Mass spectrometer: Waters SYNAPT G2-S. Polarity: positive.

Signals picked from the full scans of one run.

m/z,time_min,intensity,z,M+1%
214.012,5.70,1.4e2,-,-
230.143,5.70,1.3e2,-,-
207.946,5.70,1.2e2,-,-
215.089,5.70,1.1e2,-,-
307.858,5.70,1.1e2,-,-
181.986,5.72,5.2e2,-,-
288.922,5.72,1.3e2,-,-
172.943,5.72,1.2e2,-,-
237.908,5.74,1.7e2,-,-
282.905,5.74,1.7e2,-,-
245.893,5.74,1.1e2,-,-
451.214,5.77,4.2e2,-,-
491.319,5.77,4.0e2,1,40
293.109,5.77,1.3e2,-,-
180.990,5.77,1.2e2,-,-
334.222,5.78,6.1e2,-,-
258.152,5.78,1.4e2,-,-
150.026,5.78,1.4e2,-,-
135.044,5.80,3.3e2,-,-
194.953,5.80,2.4e2,-,-
295.194,5.80,1.7e2,-,-
336.863,5.80,1.2e2,-,-
124.087,5.80,1.2e2,-,-
438.240,5.80,1.1e2,-,-
174.900,5.80,1.1e2,-,-
214.917,5.82,5.9e2,-,-
222.112,5.82,2.8e2,-,-
304.211,5.82,2.3e2,-,-
152.980,5.82,1.2e2,-,-
139.050,5.82,1.2e2,-,-
363.198,5.83,5.8e2,-,-
259.151,5.83,3.2e2,-,-
377.177,5.83,2.9e2,-,-
194.937,5.83,1.8e2,-,-
168.925,5.83,1.8e2,-,-
233.099,5.83,1.1e2,-,-
146.981,5.85,1.9e2,-,-
129.979,5.85,1.9e2,-,-
276.899,5.85,1.9e2,-,-
282.221,5.85,1.6e2,-,-
